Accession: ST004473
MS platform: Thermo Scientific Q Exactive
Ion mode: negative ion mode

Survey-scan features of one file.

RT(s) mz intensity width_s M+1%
1059 636.465 2.5e5 8 -
1059 504.971 5.4e5 3 -
1059 725.952 4.2e5 3 -
1059 677.466 3.2e5 2 -
1059 240.998 2.1e5 5 -
1059 631.969 9.7e5 3 -
1059 919.983 4.2e5 4 -
1059 721.959 3.7e5 3 -
1059 877.977 3.4e5 3 71
1059 718.468 3.4e5 3 -
1059 652.963 3.4e5 5 -
1059 704.920 2.6e5 4 -
1060 386.779 8.8e5 4 -
1060 934.954 8.0e5 4 -
1060 223.147 7.6e5 5 -
1060 651.012 7.0e5 22 -
1060 305.226 6.2e5 3 -
1060 713.973 6.1e5 3 57
1060 606.998 5.6e5 7 -
1060 591.971 5.4e5 5 -
1060 602.977 4.5e5 4 -
1060 626.945 4.5e5 4 -
1060 766.955 3.7e5 4 -
1060 848.959 3.3e5 5 -
1060 742.993 3.1e5 4 -
1060 468.700 2.9e5 4 -
1060 930.961 2.8e5 3 -
1060 643.950 4.5e5 3 -
1060 838.954 4.3e5 2 -
1060 639.956 3.1e5 3 -
1060 569.963 2.8e5 2 -
1060 737.933 2.3e5 2 -
1060 730.933 2.3e5 2 -
1060 748.988 2.3e5 2 -
1060 568.986 1.2e6 6 -
1060 688.945 1.1e6 4 -
1060 770.948 9.9e5 4 34
1060 561.976 5.5e5 3 -
1060 222.895 5.5e5 3 -
1060 684.953 5.0e5 2 -
1060 304.823 4.7e5 3 -
1060 860.938 4.4e5 4 -
1060 594.961 3.8e5 4 -
1060 756.953 3.3e5 4 -
1060 561.947 2.9e5 1 -
1060 786.922 2.6e5 3 -
1060 494.996 2.4e5 2 -
1060 386.739 2.3e5 3 -
1060 958.915 2.3e5 2 -
1060 876.971 2.2e5 4 -
1060 340.990 2.2e5 2 -
1060 733.939 2.1e5 3 -
1060 852.952 7.2e5 5 32
1060 294.961 6.5e5 6 -
1060 650.987 5.8e5 4 33
1060 82.003 4.8e5 6 -
1060 630.960 4.6e5 5 -
1060 795.975 4.6e5 5 -
1060 778.935 4.2e5 4 -
1060 614.930 3.6e5 5 -
1060 338.969 3.5e5 4 -
1060 794.966 3.4e5 2 -
1060 550.951 3.3e5 3 -
1060 767.457 3.3e5 2 -
1060 708.947 3.3e5 4 -
1060 651.965 3.0e5 2 -
1060 542.969 2.6e5 2 -
1060 624.975 2.4e5 2 -
1060 819.936 2.4e5 3 -
1060 868.926 2.3e5 5 -
1060 412.992 2.3e5 2 -
1060 159.992 2.3e5 5 -
1060 666.961 2.2e5 2 -
1060 690.923 2.2e5 3 -
1061 462.938 7.7e5 7 -
1061 486.983 6.2e5 5 -
1061 583.983 5.4e5 4 -
1061 576.973 4.1e5 2 -
1061 337.975 2.9e5 2 -
1061 763.962 2.2e5 4 -
1061 502.957 2.2e5 5 -
1061 876.913 2.0e5 2 -
1061 376.964 1.1e6 4 -
1061 458.967 8.8e5 4 -
1061 254.968 6.2e5 4 -
1061 516.952 5.0e5 8 -
1061 674.949 4.9e5 3 -
1061 712.964 4.8e5 4 -
1061 696.933 4.3e5 4 -
1061 584.959 3.8e5 4 -
1061 553.960 3.3e5 4 -
1061 602.949 2.9e5 2 -
1061 417.322 2.8e5 2 -
1061 520.974 2.6e5 7 -
1061 569.988 2.1e5 4 -
1061 478.911 2.0e5 2 -
1061 262.875 1.5e5 8 -
1061 606.942 1.1e6 4 -
1061 598.955 6.4e5 5 -
1061 544.941 6.0e5 5 -
1061 524.938 5.7e5 5 -
1061 442.936 5.5e5 5 -
1061 468.946 3.7e5 2 -
1061 99.037 3.0e5 8 -
1061 213.086 3.0e5 5 -
1061 181.087 2.8e5 6 -
1061 692.939 2.3e5 2 -
1061 728.938 2.3e5 4 -
1061 263.149 2.1e5 10 -
1061 140.009 2.0e5 7 -
1061 646.934 1.7e5 2 -
1062 196.983 1.2e6 9 -
1062 222.917 1.1e6 1 -
1062 540.970 4.3e5 4 -
1062 404.980 3.5e5 4 -
1062 592.969 2.9e5 4 -
1062 444.991 2.8e5 5 -
1062 622.916 2.8e5 3 -
1062 201.020 2.6e5 3 -
1062 183.014 2.5e5 13 -
1062 772.927 1.8e5 2 -
1062 390.001 1.7e5 3 -
1062 577.950 1.7e5 3 -
1062 120.017 5.0e5 3 -
1062 180.038 4.4e5 3 -
1062 225.995 3.7e5 3 -
1062 329.988 3.6e5 10 -
1062 307.998 2.2e5 2 -
1062 512.958 2.2e5 5 -
1062 136.991 2.1e5 18 -
1062 460.965 1.8e5 3 -
1062 198.982 1.6e5 2 -
1062 560.915 1.6e5 4 -
1062 380.935 9.6e5 9 -
1062 197.049 8.2e5 3 -
1062 360.932 5.1e5 2 -
1062 466.954 4.9e5 6 -
1062 548.957 4.5e5 5 -
1062 280.985 4.5e5 4 -
1062 358.953 4.2e5 8 -
1062 265.075 3.8e5 3 -
1062 427.966 3.1e5 1 -
1062 137.028 2.3e5 2 -
1062 180.932 2.3e5 5 -
1062 396.909 2.2e5 2 -
1062 648.927 1.9e5 4 -
1062 262.879 1.8e5 5 -
1062 365.964 1.7e5 7 -
1062 142.975 1.7e5 2 -
1063 368.977 1.3e6 8 -
1063 450.980 1.1e6 7 -
1063 223.124 9.1e5 3 -
1063 384.951 5.8e5 6 -
1063 166.984 5.3e5 4 -
1063 389.291 4.9e5 18 -
1063 494.970 3.1e5 6 -
1063 278.929 2.9e5 5 -
1063 227.005 2.8e5 4 -
1063 143.999 2.6e5 4 -
1063 261.979 2.4e5 14 -
1063 221.031 2.3e5 2 -
1063 159.965 1.9e5 4 -
1063 482.928 1.6e5 2 -
1063 387.265 1.5e5 2 -
1063 78.959 1.4e6 4 -
1063 158.970 4.3e5 13 -
1063 428.941 1.6e5 4 -
1063 171.028 1.5e5 2 -
1063 142.075 3.2e5 4 -
1063 240.973 2.9e5 9 -
1064 157.054 4.4e5 5 -
1064 99.038 2.8e5 5 -
1064 346.956 1.8e5 5 -
1064 106.041 1.3e6 1 -
1064 196.994 4.9e5 3 -
1064 118.970 3.0e5 5 -
1064 162.940 4.5e5 3 -
1064 386.943 3.0e5 9 -
1064 450.923 2.6e5 6 -
1064 532.925 2.5e5 4 -
1064 484.920 1.9e5 6 -
1064 412.967 1.8e5 3 -
1064 147.947 1.6e5 8 -
1064 298.932 9.9e5 16 -
1064 276.950 7.1e5 16 -
1064 510.944 2.6e5 7 -
1064 115.076 2.1e5 15 -
1065 352.946 6.0e5 9 -
1065 114.936 4.6e5 2 -
1065 434.949 4.2e5 8 -
1065 141.147 3.8e5 2 -
1065 232.979 3.6e5 4 -
1065 368.919 2.8e5 8 -
1065 145.971 2.2e5 4 -
1065 402.917 2.1e5 7 -
1065 320.914 1.9e5 13 -
1065 392.938 1.8e5 4 -
1065 154.062 1.6e5 3 -
1065 152.064 1.6e5 15 -
1065 154.947 2.9e5 5 -
